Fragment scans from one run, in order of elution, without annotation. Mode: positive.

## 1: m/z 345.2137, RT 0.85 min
pic 110.072 intensité 218
pic 129.065 intensité 265
pic 136.074 intensité 616
pic 155.117 intensité 207
pic 171.077 intensité 258
pic 182.127 intensité 999
pic 183.113 intensité 825
pic 184.120 intensité 221
pic 189.088 intensité 235
pic 200.140 intensité 347

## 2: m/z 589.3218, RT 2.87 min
pic 132.077 intensité 223
pic 159.115 intensité 195
pic 187.112 intensité 181
pic 201.125 intensité 177
pic 215.139 intensité 999
pic 219.142 intensité 227
pic 252.131 intensité 213
pic 298.127 intensité 169
pic 357.178 intensité 219
pic 399.230 intensité 191

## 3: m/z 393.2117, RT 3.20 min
pic 120.080 intensité 487
pic 129.101 intensité 246
pic 136.075 intensité 279
pic 165.104 intensité 219
pic 221.091 intensité 199
pic 277.130 intensité 195
pic 279.132 intensité 191
pic 329.178 intensité 410
pic 347.187 intensité 203
pic 393.209 intensité 999

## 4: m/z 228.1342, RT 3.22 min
pic 154.065 intensité 317
pic 155.067 intensité 108
pic 180.063 intensité 47
pic 181.076 intensité 999
pic 182.079 intensité 173
pic 199.087 intensité 606
pic 200.091 intensité 86
pic 209.071 intensité 41

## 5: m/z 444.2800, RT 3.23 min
pic 110.071 intensité 299
pic 129.103 intensité 351
pic 196.145 intensité 406
pic 197.128 intensité 434
pic 199.178 intensité 401
pic 200.139 intensité 326
pic 202.083 intensité 322
pic 214.155 intensité 536
pic 215.140 intensité 999
pic 243.138 intensité 301

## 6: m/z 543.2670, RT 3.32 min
pic 110.072 intensité 271
pic 195.088 intensité 175
pic 215.141 intensité 105
pic 237.132 intensité 126
pic 279.133 intensité 999
pic 280.136 intensité 129
pic 336.203 intensité 135
pic 393.221 intensité 85
pic 439.157 intensité 201
pic 510.191 intensité 117

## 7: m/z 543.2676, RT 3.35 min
pic 110.073 intensité 362
pic 195.088 intensité 165
pic 279.133 intensité 999
pic 280.137 intensité 166
pic 324.129 intensité 116
pic 336.202 intensité 226
pic 439.157 intensité 253
pic 440.162 intensité 63
pic 510.194 intensité 154
pic 511.195 intensité 66

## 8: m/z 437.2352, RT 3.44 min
pic 120.084 intensité 35
pic 129.101 intensité 109
pic 136.077 intensité 53
pic 140.079 intensité 48
pic 149.058 intensité 38
pic 173.126 intensité 54
pic 187.121 intensité 40
pic 198.132 intensité 43
pic 237.074 intensité 39
pic 437.235 intensité 999

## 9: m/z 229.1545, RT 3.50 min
pic 95.047 intensité 100
pic 110.071 intensité 104
pic 117.062 intensité 102
pic 153.057 intensité 98
pic 154.066 intensité 653
pic 155.065 intensité 135
pic 181.076 intensité 999
pic 182.079 intensité 365
pic 199.086 intensité 575
pic 200.090 intensité 189

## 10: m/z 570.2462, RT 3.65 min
pic 108.045 intensité 109
pic 156.012 intensité 999
pic 157.015 intensité 82
pic 158.008 intensité 43
pic 285.020 intensité 709
pic 286.023 intensité 114
pic 287.017 intensité 242

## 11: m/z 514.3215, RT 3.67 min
pic 129.104 intensité 166
pic 157.131 intensité 241
pic 185.129 intensité 339
pic 199.106 intensité 132
pic 201.122 intensité 205
pic 215.142 intensité 139
pic 229.154 intensité 999
pic 230.077 intensité 198
pic 230.157 intensité 144
pic 330.201 intensité 147

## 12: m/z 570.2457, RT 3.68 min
pic 108.045 intensité 138
pic 130.017 intensité 41
pic 156.012 intensité 999
pic 157.013 intensité 120
pic 158.008 intensité 63
pic 285.020 intensité 648
pic 286.022 intensité 113
pic 287.016 intensité 365

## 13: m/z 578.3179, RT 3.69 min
pic 120.080 intensité 87
pic 155.080 intensité 56
pic 173.127 intensité 198
pic 183.113 intensité 216
pic 197.130 intensité 92
pic 201.122 intensité 144
pic 279.133 intensité 999
pic 280.135 intensité 103
pic 282.180 intensité 86
pic 378.197 intensité 92

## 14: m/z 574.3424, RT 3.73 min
pic 136.074 intensité 415
pic 156.011 intensité 773
pic 185.164 intensité 999
pic 201.123 intensité 356
pic 213.159 intensité 735
pic 215.141 intensité 396
pic 279.132 intensité 449
pic 285.018 intensité 474
pic 287.015 intensité 615
pic 342.202 intensité 403

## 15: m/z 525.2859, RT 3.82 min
pic 110.074 intensité 91
pic 136.075 intensité 158
pic 137.078 intensité 105
pic 159.087 intensité 81
pic 169.095 intensité 77
pic 215.140 intensité 71
pic 231.111 intensité 133
pic 237.130 intensité 82
pic 279.134 intensité 104
pic 525.287 intensité 999

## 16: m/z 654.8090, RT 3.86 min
pic 120.081 intensité 302
pic 129.106 intensité 254
pic 136.075 intensité 372
pic 173.129 intensité 999
pic 201.124 intensité 559
pic 240.133 intensité 180
pic 243.122 intensité 207
pic 264.130 intensité 203
pic 329.181 intensité 232
pic 361.165 intensité 192

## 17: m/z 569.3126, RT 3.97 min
pic 120.082 intensité 377
pic 129.104 intensité 197
pic 136.076 intensité 167
pic 201.124 intensité 165
pic 213.159 intensité 152
pic 240.134 intensité 162
pic 245.115 intensité 341
pic 255.143 intensité 206
pic 369.222 intensité 247
pic 569.315 intensité 999

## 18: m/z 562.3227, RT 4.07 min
pic 120.083 intensité 125
pic 157.099 intensité 136
pic 185.092 intensité 106
pic 215.139 intensité 999
pic 216.140 intensité 159
pic 233.164 intensité 304
pic 261.158 intensité 121
pic 284.156 intensité 86
pic 302.171 intensité 321
pic 348.192 intensité 100

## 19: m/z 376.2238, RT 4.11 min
pic 120.083 intensité 999
pic 132.105 intensité 116
pic 169.135 intensité 173
pic 172.118 intensité 195
pic 185.165 intensité 128
pic 217.135 intensité 179
pic 218.142 intensité 132
pic 219.148 intensité 114
pic 229.156 intensité 194
pic 279.169 intensité 153

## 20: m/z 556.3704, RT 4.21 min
pic 120.082 intensité 88
pic 155.083 intensité 98
pic 199.181 intensité 161
pic 201.123 intensité 98
pic 211.147 intensité 98
pic 217.117 intensité 261
pic 218.123 intensité 94
pic 227.176 intensité 146
pic 229.154 intensité 999
pic 230.157 intensité 97

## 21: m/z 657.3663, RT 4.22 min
pic 120.081 intensité 261
pic 173.096 intensité 136
pic 185.162 intensité 155
pic 215.141 intensité 222
pic 244.143 intensité 162
pic 245.092 intensité 161
pic 285.154 intensité 121
pic 339.236 intensité 145
pic 399.417 intensité 153
pic 657.365 intensité 999

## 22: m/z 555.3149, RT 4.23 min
pic 129.103 intensité 61
pic 155.081 intensité 73
pic 183.148 intensité 71
pic 217.119 intensité 61
pic 227.102 intensité 84
pic 229.155 intensité 999
pic 230.158 intensité 163
pic 231.160 intensité 58
pic 284.123 intensité 67
pic 355.161 intensité 114

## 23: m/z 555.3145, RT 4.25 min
pic 155.084 intensité 70
pic 199.106 intensité 62
pic 227.102 intensité 70
pic 229.155 intensité 999
pic 230.156 intensité 103
pic 266.114 intensité 69
pic 284.124 intensité 64
pic 355.163 intensité 109
pic 412.183 intensité 52
pic 541.258 intensité 61

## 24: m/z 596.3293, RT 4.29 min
pic 129.104 intensité 500
pic 136.076 intensité 999
pic 157.097 intensité 639
pic 188.071 intensité 305
pic 205.096 intensité 389
pic 223.155 intensité 664
pic 226.154 intensité 432
pic 228.136 intensité 760
pic 251.151 intensité 337
pic 368.157 intensité 299

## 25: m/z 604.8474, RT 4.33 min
pic 129.101 intensité 142
pic 227.102 intensité 63
pic 229.154 intensité 999
pic 230.158 intensité 164
pic 244.127 intensité 64
pic 286.136 intensité 59
pic 301.152 intensité 57
pic 355.161 intensité 77
pic 395.158 intensité 65
pic 413.173 intensité 84

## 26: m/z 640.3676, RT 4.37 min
pic 120.082 intensité 189
pic 129.103 intensité 254
pic 136.077 intensité 196
pic 143.118 intensité 225
pic 147.046 intensité 149
pic 213.122 intensité 186
pic 215.136 intensité 157
pic 229.153 intensité 999
pic 230.160 intensité 169
pic 244.130 intensité 327

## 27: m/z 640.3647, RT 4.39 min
pic 173.127 intensité 306
pic 187.106 intensité 276
pic 215.144 intensité 211
pic 217.079 intensité 222
pic 228.129 intensité 212
pic 229.153 intensité 999
pic 245.138 intensité 214
pic 342.207 intensité 214
pic 413.247 intensité 268
pic 471.142 intensité 220

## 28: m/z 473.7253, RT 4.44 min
pic 110.072 intensité 359
pic 120.081 intensité 872
pic 122.073 intensité 272
pic 167.092 intensité 378
pic 178.060 intensité 250
pic 195.088 intensité 999
pic 213.084 intensité 432
pic 229.155 intensité 243
pic 230.114 intensité 733
pic 423.201 intensité 318

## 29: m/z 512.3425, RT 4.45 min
pic 120.080 intensité 140
pic 129.106 intensité 125
pic 157.134 intensité 309
pic 183.128 intensité 142
pic 185.126 intensité 231
pic 185.161 intensité 114
pic 215.140 intensité 999
pic 217.144 intensité 119
pic 229.155 intensité 214
pic 230.159 intensité 133

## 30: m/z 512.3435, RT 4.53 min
pic 120.082 intensité 252
pic 121.082 intensité 236
pic 129.100 intensité 288
pic 143.114 intensité 468
pic 180.103 intensité 282
pic 215.138 intensité 400
pic 216.077 intensité 195
pic 229.154 intensité 999
pic 231.157 intensité 197
pic 313.113 intensité 210

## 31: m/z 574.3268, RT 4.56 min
pic 120.078 intensité 244
pic 156.077 intensité 151
pic 173.088 intensité 146
pic 183.110 intensité 170
pic 187.143 intensité 556
pic 201.126 intensité 220
pic 215.137 intensité 372
pic 229.155 intensité 210
pic 247.110 intensité 999
pic 279.166 intensité 163

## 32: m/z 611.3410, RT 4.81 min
pic 166.083 intensité 212
pic 227.109 intensité 207
pic 343.167 intensité 475
pic 344.176 intensité 309
pic 345.182 intensité 581
pic 349.122 intensité 196
pic 470.264 intensité 999
pic 486.259 intensité 362
pic 609.321 intensité 334
pic 611.332 intensité 694

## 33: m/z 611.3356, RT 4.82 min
pic 167.084 intensité 231
pic 215.133 intensité 219
pic 343.165 intensité 325
pic 344.169 intensité 298
pic 345.181 intensité 625
pic 470.268 intensité 880
pic 471.276 intensité 197
pic 486.259 intensité 656
pic 609.334 intensité 354
pic 611.338 intensité 999

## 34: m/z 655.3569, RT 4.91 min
pic 120.082 intensité 474
pic 133.083 intensité 279
pic 159.093 intensité 283
pic 215.143 intensité 281
pic 229.156 intensité 266
pic 264.121 intensité 249
pic 373.175 intensité 305
pic 652.352 intensité 340
pic 653.303 intensité 288
pic 655.352 intensité 999

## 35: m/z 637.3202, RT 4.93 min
pic 175.083 intensité 43
pic 343.165 intensité 519
pic 344.171 intensité 999
pic 345.173 intensité 256
pic 346.174 intensité 66
pic 469.255 intensité 236
pic 470.258 intensité 185
pic 512.238 intensité 190
pic 513.241 intensité 80
pic 637.321 intensité 536

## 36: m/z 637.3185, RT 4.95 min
pic 343.162 intensité 460
pic 344.171 intensité 999
pic 345.174 intensité 233
pic 346.179 intensité 44
pic 469.254 intensité 207
pic 470.258 intensité 49
pic 512.235 intensité 108
pic 637.320 intensité 295

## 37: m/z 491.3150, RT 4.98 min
pic 105.070 intensité 146
pic 120.078 intensité 702
pic 136.074 intensité 128
pic 151.035 intensité 166
pic 199.176 intensité 151
pic 219.145 intensité 195
pic 233.161 intensité 999
pic 247.138 intensité 153
pic 261.155 intensité 322
pic 345.137 intensité 133

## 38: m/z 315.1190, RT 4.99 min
pic 109.105 intensité 128
pic 123.044 intensité 394
pic 133.062 intensité 999
pic 145.063 intensité 178
pic 146.066 intensité 113
pic 155.052 intensité 129
pic 211.080 intensité 119
pic 227.112 intensité 122
pic 255.108 intensité 123
pic 299.133 intensité 143

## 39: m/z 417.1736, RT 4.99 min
pic 107.049 intensité 490
pic 130.064 intensité 250
pic 146.059 intensité 177
pic 188.068 intensité 999
pic 189.070 intensité 104
pic 204.084 intensité 78
pic 234.088 intensité 222
pic 294.107 intensité 414
pic 295.108 intensité 97
pic 397.197 intensité 80

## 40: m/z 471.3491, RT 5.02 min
pic 152.072 intensité 80
pic 166.086 intensité 208
pic 180.099 intensité 152
pic 199.177 intensité 176
pic 227.174 intensité 102
pic 285.155 intensité 114
pic 344.170 intensité 82
pic 345.177 intensité 999
pic 346.182 intensité 345
pic 435.285 intensité 80

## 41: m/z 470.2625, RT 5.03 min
pic 156.075 intensité 127
pic 166.087 intensité 159
pic 167.088 intensité 90
pic 180.100 intensité 97
pic 245.185 intensité 88
pic 344.172 intensité 165
pic 345.180 intensité 999
pic 346.185 intensité 265
pic 468.309 intensité 89
pic 470.265 intensité 250

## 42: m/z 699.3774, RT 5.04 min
pic 129.100 intensité 289
pic 133.085 intensité 558
pic 180.101 intensité 509
pic 229.047 intensité 309
pic 270.119 intensité 297
pic 360.180 intensité 342
pic 396.173 intensité 297
pic 410.206 intensité 289
pic 696.370 intensité 371
pic 699.377 intensité 999

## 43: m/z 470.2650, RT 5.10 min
pic 156.077 intensité 53
pic 166.086 intensité 133
pic 180.101 intensité 58
pic 187.108 intensité 81
pic 199.180 intensité 60
pic 344.174 intensité 73
pic 345.180 intensité 999
pic 346.183 intensité 256
pic 347.186 intensité 54
pic 470.265 intensité 438

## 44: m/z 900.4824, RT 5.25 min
pic 201.124 intensité 292
pic 213.085 intensité 180
pic 304.164 intensité 328
pic 314.208 intensité 390
pic 385.247 intensité 165
pic 399.166 intensité 223
pic 516.245 intensité 999
pic 517.249 intensité 342
pic 587.280 intensité 309
pic 900.482 intensité 222

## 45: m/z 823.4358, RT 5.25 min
pic 200.139 intensité 802
pic 215.138 intensité 773
pic 228.134 intensité 999
pic 295.137 intensité 256
pic 302.169 intensité 396
pic 375.203 intensité 516
pic 376.199 intensité 264
pic 522.269 intensité 327
pic 609.309 intensité 577
pic 610.309 intensité 261

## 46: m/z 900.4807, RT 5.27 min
pic 201.124 intensité 213
pic 213.085 intensité 413
pic 304.165 intensité 279
pic 314.210 intensité 293
pic 385.247 intensité 212
pic 399.167 intensité 179
pic 516.242 intensité 999
pic 517.248 intensité 375
pic 587.290 intensité 415
pic 900.475 intensité 205

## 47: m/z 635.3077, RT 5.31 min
pic 129.102 intensité 284
pic 143.117 intensité 518
pic 171.113 intensité 833
pic 180.103 intensité 253
pic 227.102 intensité 628
pic 270.182 intensité 999
pic 340.190 intensité 288
pic 343.130 intensité 450
pic 510.223 intensité 808
pic 635.309 intensité 301

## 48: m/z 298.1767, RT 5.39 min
pic 110.059 intensité 249
pic 136.075 intensité 314
pic 164.071 intensité 249
pic 166.084 intensité 296
pic 180.102 intensité 437
pic 211.124 intensité 491
pic 212.130 intensité 344
pic 225.138 intensité 252
pic 270.136 intensité 292
pic 285.159 intensité 999

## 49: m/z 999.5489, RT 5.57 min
pic 201.121 intensité 299
pic 314.208 intensité 342
pic 399.164 intensité 480
pic 498.235 intensité 426
pic 569.262 intensité 243
pic 615.313 intensité 999
pic 616.311 intensité 567
pic 686.351 intensité 413
pic 882.474 intensité 314
pic 999.546 intensité 534

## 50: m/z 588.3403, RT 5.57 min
pic 120.080 intensité 109
pic 129.105 intensité 176
pic 173.132 intensité 234
pic 249.158 intensité 105
pic 299.173 intensité 999
pic 300.177 intensité 127
pic 343.166 intensité 106
pic 464.221 intensité 175
pic 465.223 intensité 215
pic 466.239 intensité 131

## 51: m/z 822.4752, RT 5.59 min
pic 120.083 intensité 282
pic 215.141 intensité 812
pic 233.164 intensité 514
pic 261.161 intensité 955
pic 262.161 intensité 281
pic 302.170 intensité 535
pic 374.244 intensité 999
pic 580.338 intensité 268
pic 608.342 intensité 598
pic 609.345 intensité 315

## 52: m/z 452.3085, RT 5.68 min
pic 110.071 intensité 408
pic 130.065 intensité 245
pic 146.064 intensité 215
pic 156.075 intensité 363
pic 313.203 intensité 199
pic 325.153 intensité 412
pic 326.157 intensité 195
pic 406.306 intensité 199
pic 431.334 intensité 218
pic 452.312 intensité 999

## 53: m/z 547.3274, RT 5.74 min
pic 126.091 intensité 76
pic 271.139 intensité 76
pic 272.152 intensité 356
pic 297.157 intensité 193
pic 298.167 intensité 999
pic 299.173 intensité 145
pic 422.244 intensité 482
pic 423.244 intensité 236
pic 424.252 intensité 98
pic 547.330 intensité 456

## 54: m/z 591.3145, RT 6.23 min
pic 297.122 intensité 458
pic 299.138 intensité 200
pic 405.200 intensité 83
pic 463.202 intensité 92
pic 464.215 intensité 999
pic 465.220 intensité 398
pic 466.230 intensité 302
pic 467.234 intensité 93
pic 589.299 intensité 154
pic 591.306 intensité 109

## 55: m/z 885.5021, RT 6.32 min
pic 180.102 intensité 188
pic 259.103 intensité 160
pic 343.170 intensité 199
pic 472.710 intensité 163
pic 509.263 intensité 169
pic 595.341 intensité 163
pic 673.231 intensité 182
pic 760.429 intensité 197
pic 883.498 intensité 173
pic 885.513 intensité 999

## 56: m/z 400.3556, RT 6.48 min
pic 109.098 intensité 93
pic 168.097 intensité 95
pic 178.169 intensité 104
pic 235.149 intensité 89
pic 270.056 intensité 100
pic 299.901 intensité 97
pic 323.679 intensité 96
pic 336.886 intensité 95
pic 382.221 intensité 106
pic 400.357 intensité 999

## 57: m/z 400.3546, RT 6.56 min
pic 102.055 intensité 139
pic 105.069 intensité 148
pic 159.995 intensité 162
pic 165.022 intensité 141
pic 177.125 intensité 148
pic 268.986 intensité 152
pic 339.231 intensité 164
pic 363.121 intensité 143
pic 398.343 intensité 205
pic 400.358 intensité 999

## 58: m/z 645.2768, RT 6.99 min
pic 110.070 intensité 181
pic 123.078 intensité 117
pic 124.089 intensité 252
pic 180.103 intensité 999
pic 181.104 intensité 115
pic 265.111 intensité 94
pic 281.111 intensité 104
pic 283.121 intensité 102
pic 599.270 intensité 127
pic 645.279 intensité 462

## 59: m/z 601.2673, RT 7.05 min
pic 193.125 intensité 68
pic 243.111 intensité 78
pic 257.137 intensité 71
pic 271.141 intensité 61
pic 285.124 intensité 43
pic 299.140 intensité 999
pic 300.145 intensité 229
pic 301.139 intensité 52
pic 303.135 intensité 46
pic 345.148 intensité 119

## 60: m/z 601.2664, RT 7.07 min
pic 243.111 intensité 184
pic 271.137 intensité 92
pic 285.126 intensité 139
pic 299.138 intensité 999
pic 300.141 intensité 299
pic 301.125 intensité 92
pic 301.153 intensité 67
pic 303.134 intensité 71
pic 371.135 intensité 67
pic 410.916 intensité 74

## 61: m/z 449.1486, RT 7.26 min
pic 163.018 intensité 211
pic 175.013 intensité 246
pic 260.999 intensité 215
pic 337.024 intensité 999
pic 340.265 intensité 184
pic 344.234 intensité 177
pic 389.229 intensité 229
pic 393.089 intensité 859
pic 415.314 intensité 204
pic 447.279 intensité 186

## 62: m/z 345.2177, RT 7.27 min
pic 146.059 intensité 628
pic 147.054 intensité 697
pic 161.072 intensité 255
pic 184.076 intensité 625
pic 216.064 intensité 295
pic 219.074 intensité 254
pic 240.230 intensité 275
pic 284.201 intensité 463
pic 285.197 intensité 999
pic 345.216 intensité 257

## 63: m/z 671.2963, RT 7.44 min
pic 177.055 intensité 197
pic 246.076 intensité 999
pic 253.089 intensité 170
pic 264.084 intensité 166
pic 270.098 intensité 135
pic 300.138 intensité 147
pic 301.155 intensité 520
pic 302.154 intensité 169
pic 396.140 intensité 383
pic 546.211 intensité 278

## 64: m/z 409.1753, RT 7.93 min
pic 119.091 intensité 254
pic 145.099 intensité 213
pic 185.132 intensité 184
pic 215.180 intensité 405
pic 227.139 intensité 205
pic 309.256 intensité 689
pic 355.264 intensité 829
pic 356.266 intensité 209
pic 373.276 intensité 184
pic 409.175 intensité 999

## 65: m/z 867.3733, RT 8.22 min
pic 245.119 intensité 57
pic 365.116 intensité 57
pic 415.194 intensité 63
pic 415.220 intensité 61
pic 437.193 intensité 294
pic 438.196 intensité 139
pic 453.164 intensité 999
pic 454.172 intensité 256
pic 455.171 intensité 165
pic 455.256 intensité 57

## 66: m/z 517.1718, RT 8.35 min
pic 171.119 intensité 158
pic 211.113 intensité 126
pic 341.235 intensité 98
pic 416.282 intensité 110
pic 431.245 intensité 215
pic 449.257 intensité 171
pic 450.257 intensité 192
pic 467.264 intensité 97
pic 515.373 intensité 187
pic 517.173 intensité 999

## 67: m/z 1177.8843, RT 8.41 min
pic 339.269 intensité 75
pic 357.279 intensité 999
pic 358.282 intensité 232
pic 375.289 intensité 215
pic 376.293 intensité 46
pic 785.590 intensité 76
pic 786.593 intensité 46

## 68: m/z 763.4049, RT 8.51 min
pic 349.198 intensité 999
pic 350.202 intensité 207
pic 351.204 intensité 47
pic 437.193 intensité 955
pic 438.196 intensité 284
pic 439.201 intensité 65

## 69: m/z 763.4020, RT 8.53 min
pic 349.197 intensité 828
pic 350.203 intensité 155
pic 371.178 intensité 61
pic 437.193 intensité 999
pic 438.196 intensité 270
pic 439.198 intensité 63

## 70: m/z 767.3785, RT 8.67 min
pic 349.199 intensité 164
pic 350.206 intensité 166
pic 351.206 intensité 64
pic 358.692 intensité 42
pic 437.194 intensité 999
pic 438.195 intensité 271
pic 439.200 intensité 85
pic 439.257 intensité 45
pic 731.504 intensité 41

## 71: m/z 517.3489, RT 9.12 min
pic 129.101 intensité 128
pic 184.075 intensité 166
pic 281.087 intensité 128
pic 297.013 intensité 123
pic 345.131 intensité 135
pic 354.672 intensité 127
pic 399.185 intensité 183
pic 479.310 intensité 161
pic 515.330 intensité 270
pic 517.351 intensité 999

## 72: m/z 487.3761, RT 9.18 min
pic 95.088 intensité 77
pic 124.092 intensité 81
pic 177.164 intensité 112
pic 255.071 intensité 77
pic 331.223 intensité 112
pic 341.136 intensité 78
pic 376.242 intensité 96
pic 445.087 intensité 95
pic 481.232 intensité 77
pic 487.377 intensité 999

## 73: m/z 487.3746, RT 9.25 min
pic 136.100 intensité 105
pic 172.017 intensité 105
pic 219.086 intensité 112
pic 231.167 intensité 107
pic 239.024 intensité 108
pic 320.071 intensité 112
pic 320.967 intensité 112
pic 366.149 intensité 108
pic 485.325 intensité 146
pic 487.377 intensité 999

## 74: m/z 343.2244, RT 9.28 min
pic 110.072 intensité 150
pic 149.132 intensité 234
pic 160.061 intensité 143
pic 176.093 intensité 126
pic 208.114 intensité 133
pic 213.131 intensité 116
pic 266.200 intensité 125
pic 313.125 intensité 125
pic 341.291 intensité 122
pic 343.223 intensité 999

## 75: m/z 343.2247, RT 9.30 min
pic 133.031 intensité 125
pic 135.114 intensité 119
pic 147.122 intensité 124
pic 149.133 intensité 200
pic 161.134 intensité 155
pic 171.119 intensité 117
pic 200.118 intensité 124
pic 282.081 intensité 158
pic 297.147 intensité 124
pic 343.223 intensité 999

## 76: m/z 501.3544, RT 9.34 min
pic 207.140 intensité 109
pic 231.034 intensité 118
pic 266.924 intensité 112
pic 281.100 intensité 110
pic 313.271 intensité 174
pic 337.267 intensité 237
pic 459.240 intensité 129
pic 483.309 intensité 136
pic 499.371 intensité 503
pic 501.356 intensité 999

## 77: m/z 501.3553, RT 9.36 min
pic 130.103 intensité 105
pic 165.089 intensité 105
pic 185.140 intensité 115
pic 211.107 intensité 102
pic 365.188 intensité 107
pic 413.159 intensité 102
pic 459.821 intensité 117
pic 481.576 intensité 118
pic 499.373 intensité 440
pic 501.355 intensité 999

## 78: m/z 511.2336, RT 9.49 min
pic 130.056 intensité 57
pic 137.061 intensité 58
pic 293.204 intensité 64
pic 337.273 intensité 78
pic 339.296 intensité 72
pic 438.195 intensité 58
pic 452.222 intensité 89
pic 468.358 intensité 61
pic 509.322 intensité 57
pic 511.236 intensité 999

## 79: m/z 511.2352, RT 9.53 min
pic 147.120 intensité 95
pic 151.074 intensité 84
pic 155.009 intensité 95
pic 327.199 intensité 77
pic 358.689 intensité 72
pic 452.228 intensité 119
pic 493.223 intensité 78
pic 503.171 intensité 72
pic 509.320 intensité 104
pic 511.236 intensité 999

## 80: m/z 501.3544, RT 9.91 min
pic 153.045 intensité 157
pic 201.170 intensité 189
pic 239.136 intensité 216
pic 257.141 intensité 251
pic 279.137 intensité 241
pic 407.197 intensité 186
pic 415.256 intensité 247
pic 469.366 intensité 168
pic 499.373 intensité 999
pic 501.353 intensité 605

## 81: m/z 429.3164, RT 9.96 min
pic 149.096 intensité 999
pic 150.101 intensité 213
pic 151.075 intensité 258
pic 161.131 intensité 188
pic 189.157 intensité 103
pic 191.111 intensité 119
pic 269.195 intensité 93
pic 271.201 intensité 90
pic 289.217 intensité 155
pic 429.317 intensité 407

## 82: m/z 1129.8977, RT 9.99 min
pic 163.149 intensité 44
pic 177.164 intensité 45
pic 195.137 intensité 41
pic 223.169 intensité 46
pic 249.185 intensité 41
pic 323.274 intensité 75
pic 341.284 intensité 165
pic 342.289 intensité 42
pic 359.295 intensité 999
pic 360.298 intensité 246

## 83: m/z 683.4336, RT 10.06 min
pic 239.128 intensité 46
pic 257.136 intensité 86
pic 307.231 intensité 59
pic 344.226 intensité 53
pic 359.287 intensité 58
pic 363.210 intensité 57
pic 375.250 intensité 102
pic 376.258 intensité 52
pic 439.305 intensité 72
pic 683.436 intensité 999

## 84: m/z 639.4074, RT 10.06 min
pic 313.279 intensité 65
pic 319.216 intensité 71
pic 327.229 intensité 64
pic 355.205 intensité 64
pic 359.190 intensité 77
pic 363.214 intensité 253
pic 364.223 intensité 72
pic 365.136 intensité 68
pic 415.264 intensité 62
pic 639.408 intensité 999

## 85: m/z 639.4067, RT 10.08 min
pic 184.073 intensité 49
pic 319.221 intensité 57
pic 327.240 intensité 48
pic 341.200 intensité 98
pic 359.212 intensité 71
pic 363.213 intensité 949
pic 364.215 intensité 83
pic 365.142 intensité 50
pic 619.433 intensité 54
pic 639.409 intensité 999

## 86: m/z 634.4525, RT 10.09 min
pic 133.089 intensité 301
pic 177.112 intensité 222
pic 247.201 intensité 465
pic 291.230 intensité 224
pic 297.066 intensité 173
pic 301.141 intensité 184
pic 319.221 intensité 406
pic 321.239 intensité 222
pic 327.226 intensité 191
pic 363.213 intensité 999

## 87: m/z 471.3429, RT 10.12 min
pic 98.986 intensité 438
pic 155.012 intensité 999
pic 173.023 intensité 189
pic 179.179 intensité 125
pic 229.047 intensité 122
pic 257.139 intensité 136
pic 301.137 intensité 193
pic 412.206 intensité 119
pic 431.220 intensité 144
pic 471.344 intensité 579

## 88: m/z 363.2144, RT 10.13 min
pic 96.042 intensité 88
pic 119.088 intensité 88
pic 129.017 intensité 87
pic 150.096 intensité 84
pic 163.147 intensité 116
pic 197.137 intensité 105
pic 250.191 intensité 97
pic 253.151 intensité 82
pic 301.143 intensité 134
pic 363.214 intensité 999

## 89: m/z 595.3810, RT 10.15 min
pic 285.171 intensité 81
pic 300.136 intensité 76
pic 301.141 intensité 449
pic 317.209 intensité 135
pic 318.210 intensité 87
pic 319.223 intensité 783
pic 320.227 intensité 111
pic 321.234 intensité 91
pic 327.222 intensité 79
pic 595.381 intensité 999

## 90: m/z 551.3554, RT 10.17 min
pic 257.166 intensité 78
pic 377.148 intensité 49
pic 466.235 intensité 52
pic 509.251 intensité 110
pic 510.258 intensité 67
pic 524.243 intensité 55
pic 525.286 intensité 110
pic 535.272 intensité 65
pic 548.769 intensité 48
pic 551.355 intensité 999

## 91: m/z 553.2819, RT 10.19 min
pic 133.083 intensité 61
pic 177.112 intensité 61
pic 301.143 intensité 51
pic 509.253 intensité 89
pic 510.267 intensité 54
pic 525.283 intensité 91
pic 526.289 intensité 57
pic 535.282 intensité 54
pic 551.352 intensité 953
pic 553.281 intensité 999

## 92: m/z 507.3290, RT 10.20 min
pic 171.062 intensité 52
pic 195.135 intensité 53
pic 232.153 intensité 46
pic 243.178 intensité 47
pic 339.289 intensité 89
pic 353.206 intensité 47
pic 393.185 intensité 50
pic 451.224 intensité 52
pic 505.359 intensité 49
pic 507.328 intensité 999

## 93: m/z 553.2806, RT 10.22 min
pic 453.263 intensité 40
pic 481.346 intensité 45
pic 509.252 intensité 59
pic 510.262 intensité 80
pic 524.247 intensité 59
pic 525.282 intensité 58
pic 525.402 intensité 42
pic 535.264 intensité 44
pic 551.353 intensité 379
pic 553.281 intensité 999

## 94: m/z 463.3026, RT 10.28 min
pic 137.102 intensité 106
pic 149.098 intensité 315
pic 150.140 intensité 103
pic 151.074 intensité 128
pic 159.114 intensité 104
pic 165.093 intensité 320
pic 359.114 intensité 104
pic 377.189 intensité 110
pic 419.267 intensité 129
pic 463.302 intensité 999

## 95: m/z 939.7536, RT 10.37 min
pic 339.221 intensité 223
pic 340.223 intensité 47
pic 357.232 intensité 331
pic 358.234 intensité 73
pic 375.242 intensité 133
pic 639.488 intensité 999
pic 640.490 intensité 407
pic 641.493 intensité 104

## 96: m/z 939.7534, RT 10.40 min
pic 339.221 intensité 207
pic 340.224 intensité 50
pic 357.232 intensité 393
pic 358.233 intensité 67
pic 375.242 intensité 148
pic 639.488 intensité 999
pic 640.490 intensité 351
pic 641.491 intensité 107

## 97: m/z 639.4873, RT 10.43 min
pic 321.210 intensité 214
pic 323.256 intensité 122
pic 337.268 intensité 71
pic 339.220 intensité 966
pic 340.225 intensité 182
pic 341.211 intensité 104
pic 357.232 intensité 999
pic 358.236 intensité 179
pic 375.243 intensité 286
pic 639.486 intensité 201

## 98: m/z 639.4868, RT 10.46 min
pic 321.210 intensité 239
pic 337.267 intensité 150
pic 339.221 intensité 903
pic 340.224 intensité 274
pic 341.213 intensité 106
pic 357.231 intensité 999
pic 358.236 intensité 217
pic 375.238 intensité 327
pic 376.245 intensité 87
pic 639.487 intensité 235

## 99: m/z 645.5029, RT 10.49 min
pic 323.255 intensité 61
pic 327.226 intensité 61
pic 343.221 intensité 210
pic 344.218 intensité 42
pic 345.194 intensité 41
pic 345.236 intensité 999
pic 346.240 intensité 206
pic 347.251 intensité 72

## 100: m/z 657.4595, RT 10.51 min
pic 299.116 intensité 217
pic 336.174 intensité 358
pic 337.179 intensité 920
pic 338.185 intensité 256
pic 339.182 intensité 274
pic 340.185 intensité 174
pic 355.191 intensité 999
pic 357.193 intensité 253
pic 359.254 intensité 310
pic 373.190 intensité 238

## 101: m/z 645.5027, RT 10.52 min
pic 321.240 intensité 127
pic 323.255 intensité 76
pic 327.224 intensité 73
pic 343.224 intensité 634
pic 344.225 intensité 156
pic 345.238 intensité 999
pic 346.242 intensité 199
pic 349.275 intensité 49
pic 399.184 intensité 51
pic 643.460 intensité 50

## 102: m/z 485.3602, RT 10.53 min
pic 119.085 intensité 31
pic 187.070 intensité 47
pic 187.152 intensité 36
pic 313.275 intensité 43
pic 321.277 intensité 355
pic 322.280 intensité 97
pic 339.211 intensité 44
pic 357.233 intensité 37
pic 483.338 intensité 49
pic 485.360 intensité 999

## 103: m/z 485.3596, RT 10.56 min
pic 155.011 intensité 33
pic 187.070 intensité 43
pic 219.124 intensité 36
pic 313.274 intensité 93
pic 314.284 intensité 30
pic 321.277 intensité 497
pic 322.282 intensité 41
pic 466.473 intensité 29
pic 483.338 intensité 63
pic 485.360 intensité 999

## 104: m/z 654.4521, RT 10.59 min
pic 299.115 intensité 239
pic 336.176 intensité 522
pic 337.181 intensité 895
pic 338.184 intensité 260
pic 339.180 intensité 218
pic 354.190 intensité 221
pic 355.191 intensité 999
pic 357.198 intensité 182
pic 371.187 intensité 230
pic 373.191 intensité 193

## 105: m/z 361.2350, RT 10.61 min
pic 97.970 intensité 160
pic 139.110 intensité 241
pic 148.053 intensité 171
pic 149.131 intensité 408
pic 163.152 intensité 257
pic 323.246 intensité 380
pic 333.245 intensité 167
pic 339.220 intensité 393
pic 357.235 intensité 241
pic 361.235 intensité 999

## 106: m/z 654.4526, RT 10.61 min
pic 299.114 intensité 194
pic 336.177 intensité 529
pic 337.181 intensité 867
pic 339.184 intensité 212
pic 354.190 intensité 205
pic 355.192 intensité 999
pic 356.198 intensité 187
pic 357.192 intensité 207
pic 371.191 intensité 267
pic 373.190 intensité 165

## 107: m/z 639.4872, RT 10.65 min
pic 321.237 intensité 88
pic 337.203 intensité 125
pic 339.217 intensité 165
pic 343.221 intensité 999
pic 344.225 intensité 171
pic 345.233 intensité 78
pic 355.215 intensité 230
pic 356.217 intensité 70
pic 357.229 intensité 147
pic 373.227 intensité 148

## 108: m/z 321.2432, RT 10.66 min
pic 107.084 intensité 878
pic 109.100 intensité 635
pic 125.099 intensité 777
pic 133.102 intensité 662
pic 143.086 intensité 689
pic 143.112 intensité 648
pic 145.100 intensité 803
pic 159.119 intensité 999
pic 162.210 intensité 682
pic 201.161 intensité 912

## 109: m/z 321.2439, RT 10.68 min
pic 119.085 intensité 37
pic 121.104 intensité 55
pic 163.148 intensité 56
pic 181.160 intensité 41
pic 187.153 intensité 39
pic 201.162 intensité 44
pic 269.218 intensité 60
pic 287.235 intensité 48
pic 305.250 intensité 59
pic 321.240 intensité 999

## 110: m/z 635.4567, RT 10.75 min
pic 321.239 intensité 173
pic 322.242 intensité 79
pic 337.207 intensité 650
pic 338.211 intensité 138
pic 341.196 intensité 64
pic 355.216 intensité 999
pic 356.216 intensité 177
pic 373.227 intensité 473
pic 374.229 intensité 122
pic 635.456 intensité 356

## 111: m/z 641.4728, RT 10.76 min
pic 321.239 intensité 100
pic 322.241 intensité 43
pic 341.211 intensité 65
pic 343.222 intensité 999
pic 344.226 intensité 217
pic 345.238 intensité 105
pic 361.226 intensité 44

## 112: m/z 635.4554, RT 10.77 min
pic 321.240 intensité 235
pic 327.228 intensité 62
pic 337.206 intensité 534
pic 338.207 intensité 211
pic 339.201 intensité 104
pic 355.215 intensité 999
pic 356.218 intensité 147
pic 373.227 intensité 489
pic 374.230 intensité 70
pic 635.456 intensité 410

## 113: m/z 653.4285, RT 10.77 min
pic 215.058 intensité 256
pic 271.084 intensité 272
pic 353.178 intensité 444
pic 355.176 intensité 376
pic 371.188 intensité 999
pic 372.190 intensité 242
pic 373.189 intensité 599
pic 374.191 intensité 178
pic 375.185 intensité 267
pic 653.434 intensité 190

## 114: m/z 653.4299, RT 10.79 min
pic 215.057 intensité 216
pic 271.083 intensité 252
pic 353.176 intensité 397
pic 355.180 intensité 318
pic 371.188 intensité 999
pic 372.191 intensité 203
pic 373.189 intensité 656
pic 374.190 intensité 206
pic 375.185 intensité 181
pic 653.429 intensité 284

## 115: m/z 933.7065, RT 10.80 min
pic 337.206 intensité 108
pic 355.215 intensité 192
pic 356.220 intensité 58
pic 373.227 intensité 126
pic 635.457 intensité 999
pic 636.457 intensité 481
pic 637.464 intensité 110

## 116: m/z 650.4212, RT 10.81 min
pic 215.058 intensité 180
pic 271.083 intensité 226
pic 321.240 intensité 212
pic 334.158 intensité 124
pic 352.171 intensité 243
pic 353.178 intensité 436
pic 355.177 intensité 162
pic 371.187 intensité 999
pic 372.193 intensité 227
pic 373.189 intensité 388

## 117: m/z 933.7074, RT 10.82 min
pic 337.206 intensité 117
pic 355.216 intensité 218
pic 356.220 intensité 44
pic 373.229 intensité 111
pic 635.457 intensité 999
pic 636.459 intensité 457
pic 637.462 intensité 133

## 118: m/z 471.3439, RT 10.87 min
pic 98.986 intensité 228
pic 155.010 intensité 220
pic 199.151 intensité 101
pic 257.151 intensité 103
pic 263.238 intensité 106
pic 355.216 intensité 187
pic 373.228 intensité 139
pic 377.217 intensité 103
pic 457.311 intensité 101
pic 471.344 intensité 999

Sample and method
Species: Homo sapiens
Instrument: maXis
Study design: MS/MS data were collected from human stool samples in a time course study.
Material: stool
Method: maXis instrument, MS/MS
Dataset: Human Stool Study from Human Stool
